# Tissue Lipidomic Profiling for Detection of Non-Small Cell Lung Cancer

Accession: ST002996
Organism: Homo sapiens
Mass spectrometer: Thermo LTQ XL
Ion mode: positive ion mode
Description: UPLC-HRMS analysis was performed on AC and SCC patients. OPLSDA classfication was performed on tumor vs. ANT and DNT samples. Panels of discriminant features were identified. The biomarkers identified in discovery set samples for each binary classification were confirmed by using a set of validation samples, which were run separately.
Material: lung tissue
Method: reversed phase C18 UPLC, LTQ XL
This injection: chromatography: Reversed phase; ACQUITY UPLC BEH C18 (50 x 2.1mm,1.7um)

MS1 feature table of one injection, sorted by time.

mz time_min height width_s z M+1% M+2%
123.1169 1.28 3.7e5 13 - - -
168.1382 1.28 3.6e5 13 - - -
181.1585 1.28 3.2e5 10 - - -
147.1167 1.28 2.8e5 12 - - -
179.1431 1.28 2.6e5 15 - - -
311.3048 1.28 2.6e5 13 - - -
390.3358 1.28 2.4e5 7 - - -
286.2718 1.28 2.2e5 10 - - -
409.2713 1.28 2.1e5 8 - - -
167.1430 1.28 2.1e5 12 - - -
154.1226 1.28 2.1e5 13 - - -
153.1273 1.28 2.1e5 12 - - -
618.3598 1.28 1.9e5 8 - - -
151.1117 1.28 1.8e5 13 - - -
139.1117 1.28 1.7e5 12 - - -
186.1851 1.28 1.7e5 20 - - -
137.1324 1.28 1.7e5 12 - - -
102.1560 1.28 1.6e5 35 - - -
553.5295 1.28 1.6e5 10 - - -
293.1888 1.28 1.6e5 18 - - -
221.1898 1.28 1.5e5 12 - - -
280.2795 1.31 2.1e6 13 1 20 -
533.4306 1.31 1.7e6 10 1 30 -
280.2761 1.31 1.4e6 13 1 31 -
341.3046 1.31 1.2e6 13 1 25 -
280.2840 1.31 9.2e5 13 - - -
175.1480 1.31 5.9e5 13 - - -
460.2798 1.31 4.4e5 8 - - -
125.9863 1.31 4.1e5 207 - - -
623.3156 1.31 3.8e5 10 - - -
280.2886 1.31 3.7e5 13 - - -
193.1586 1.31 3.1e5 17 - - -
360.2563 1.31 3.0e5 7 - - -
151.1480 1.31 3.0e5 10 - - -
662.4383 1.31 2.9e5 10 - - -
133.1012 1.31 2.9e5 12 - - -
263.2513 1.31 2.9e5 8 - - -
726.6017 1.31 2.8e5 12 - - -
280.3884 1.31 2.8e5 8 - - -
411.2869 1.31 2.6e5 8 - - -
514.3520 1.31 2.4e5 7 - - -
393.2901 1.31 2.1e5 22 - - -
165.1273 1.31 2.0e5 12 - - -
177.1637 1.31 1.8e5 10 - - -
262.2528 1.31 1.8e5 13 - - -
203.1794 1.31 1.7e5 8 - - -
182.1904 1.31 1.3e5 7 - - -
105.0701 1.31 1.1e5 12 - - -
268.2632 1.34 2.3e6 12 1 17 -
547.5190 1.34 8.3e5 8 1 47 -
369.3836 1.34 5.9e5 7 - - -
364.2151 1.34 2.2e5 12 - - -
102.1352 1.34 2.0e5 25 - - -
102.1166 1.34 1.8e5 32 - - -
172.1330 1.34 1.6e5 13 - - -
655.2525 1.34 1.6e5 8 - - -
194.1175 1.34 1.5e5 23 - - -
125.0710 1.34 1.4e5 17 - - -
440.3142 1.36 1.6e6 8 1 21 -
468.3082 1.36 1.3e6 10 1 24 -
650.4382 1.36 1.2e6 12 1 40 -
440.3729 1.36 6.4e5 20 1 30 -
428.3421 1.36 3.7e5 8 - - -
330.2452 1.36 3.0e5 8 - - -
294.2784 1.36 2.5e5 17 - - -
295.2996 1.36 1.8e5 7 - - -
627.4339 1.36 1.6e5 10 - - -
155.1542 1.36 1.3e5 8 - - -
164.0130 1.36 1.2e5 18 - - -
141.0658 1.36 1.1e5 15 - - -
513.3183 1.39 1.3e6 12 1 26 -
314.3414 1.39 9.0e5 10 1 23 -
477.2971 1.39 2.4e5 10 - - -
716.5509 1.39 2.4e5 12 - - -
298.3463 1.39 2.1e5 8 - - -
364.3568 1.39 2.1e5 7 - - -
498.3899 1.39 2.1e5 8 - - -
534.3915 1.39 1.7e5 7 - - -
578.4772 1.39 1.3e5 8 - - -
865.5949 1.39 1.2e5 7 - - -
300.2894 1.42 2.7e6 8 1 18 -
399.3941 1.42 1.8e6 8 1 21 -
495.3077 1.42 7.1e5 10 1 24 -
370.3676 1.42 4.9e5 10 - - -
466.3306 1.42 4.5e5 8 - - -
676.4534 1.42 4.0e5 15 1 36 -
357.3107 1.42 3.9e5 8 - - -
441.4413 1.42 3.4e5 7 - - -
583.4102 1.42 3.3e5 10 - - -
672.5246 1.42 2.8e5 8 - - -
435.3942 1.42 2.1e5 8 - - -
284.3304 1.42 2.1e5 7 - - -
430.4084 1.42 1.9e5 10 - - -
583.0749 1.42 1.8e5 7 - - -
319.2994 1.42 1.7e5 7 - - -
102.1392 1.42 1.7e5 25 - - -
158.1176 1.42 1.3e5 18 - - -
569.0682 1.42 1.2e5 7 - - -
121.9663 1.42 1.1e5 7 - - -
336.3256 1.45 2.3e6 10 1 24 -
